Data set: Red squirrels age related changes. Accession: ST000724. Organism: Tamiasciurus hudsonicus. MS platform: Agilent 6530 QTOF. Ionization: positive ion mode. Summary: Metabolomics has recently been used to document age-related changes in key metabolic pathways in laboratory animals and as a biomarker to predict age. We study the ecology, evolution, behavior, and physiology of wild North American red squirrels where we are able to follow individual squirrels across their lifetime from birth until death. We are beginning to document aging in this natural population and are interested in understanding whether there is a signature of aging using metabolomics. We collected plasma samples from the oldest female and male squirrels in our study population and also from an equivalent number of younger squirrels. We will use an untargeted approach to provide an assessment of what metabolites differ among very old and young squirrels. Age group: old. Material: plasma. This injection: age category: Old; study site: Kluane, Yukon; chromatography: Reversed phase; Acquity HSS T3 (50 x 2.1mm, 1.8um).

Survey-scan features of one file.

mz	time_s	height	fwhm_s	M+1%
385.280	1479	6.4e3	4	49
777.064	1479	5.2e3	4	105
99.969	1479	4.5e3	4	-
140.995	1479	3.8e3	4	-
381.352	1480	5.8e3	4	-
141.960	1480	4.4e3	4	-
824.552	1480	3.5e3	8	98
433.268	1480	3.3e3	5	29
423.769	1480	7.4e3	6	44
816.055	1480	5.4e3	6	-
827.558	1482	2.7e3	7	94
925.514	1482	3.0e3	8	68
788.562	1483	1.6e4	3	49
591.264	1483	6.1e3	7	-
819.059	1483	4.1e3	5	-
718.575	1483	5.9e3	6	42
815.570	1483	4.5e3	5	-
770.586	1483	2.8e3	3	-
837.598	1484	4.0e3	6	-
800.585	1484	3.2e3	3	-
816.585	1484	1.1e4	5	58
417.770	1485	6.2e3	4	57
764.555	1486	4.7e3	6	50
386.762	1486	6.3e3	5	45
776.574	1486	4.2e3	6	-
530.361	1486	2.6e3	5	40
792.059	1487	8.4e3	4	-
337.167	1487	6.1e3	6	23
605.280	1487	5.6e3	7	34
414.758	1487	3.9e3	5	60
814.069	1487	3.4e3	4	32
427.267	1487	2.9e3	5	64
492.346	1488	8.5e3	5	32
700.528	1488	7.1e3	4	48
730.540	1488	5.3e3	5	-
800.556	1488	5.1e3	6	99
798.054	1488	4.4e3	5	46
813.599	1488	9.1e3	8	-
141.959	1489	8.3e3	8	-
807.050	1489	4.5e3	7	-
820.057	1489	4.1e3	9	69
413.759	1489	3.6e3	6	55
463.376	1489	2.6e3	4	-
420.756	1489	3.8e3	5	-
182.971	1489	3.6e3	8	-
413.756	1489	3.2e3	4	-
433.766	1489	2.7e3	7	54
424.777	1490	1.5e4	6	52
145.954	1490	1.1e4	7	9
140.995	1490	7.6e3	8	-
816.570	1490	5.8e3	4	76
504.344	1490	5.5e3	5	28
127.958	1490	5.1e3	8	-
173.962	1490	4.3e3	8	-
829.572	1490	3.7e3	3	73
116.986	1490	3.1e3	8	-
860.605	1490	2.8e3	7	65
826.057	1490	2.8e3	7	114
413.263	1490	2.6e3	4	-
99.969	1490	9.8e3	7	-
814.574	1490	7.5e3	9	-
403.773	1490	7.5e3	3	57
436.777	1490	5.8e3	5	55
101.965	1490	3.8e3	7	-
617.279	1490	3.5e3	4	32
142.990	1490	3.5e3	7	-
837.606	1490	3.2e3	4	-
159.983	1490	3.0e3	7	-
167.009	1490	2.6e3	8	-
804.569	1491	7.0e3	6	56
809.067	1491	3.0e3	4	-
793.057	1491	2.6e3	7	-
805.061	1491	4.4e3	4	90
844.571	1491	3.4e3	3	-
407.760	1491	3.4e3	2	63
840.584	1491	2.9e3	4	-
795.059	1491	2.7e3	2	-
818.605	1492	1.5e4	3	63
750.544	1492	1.4e4	4	42
391.777	1492	3.0e3	9	-
718.540	1496	1.1e4	4	44
788.545	1496	9.7e3	7	80
771.573	1496	5.8e3	6	94
781.058	1496	5.2e3	7	-
702.544	1496	1.0e4	4	42
339.183	1496	8.8e3	8	21
790.563	1496	4.4e3	4	-
862.515	1496	3.1e3	6	-
758.575	1497	9.8e3	7	53
726.544	1497	8.4e3	5	53
781.577	1497	6.4e3	5	-
591.264	1497	5.5e3	9	50
407.755	1497	4.9e3	6	-
421.268	1497	4.8e3	5	71
844.547	1497	3.9e3	4	-
824.607	1497	3.6e3	4	-
802.572	1497	2.7e3	3	-
788.046	1497	2.7e3	8	-
804.569	1497	4.5e3	7	-
159.983	1497	3.0e3	7	-
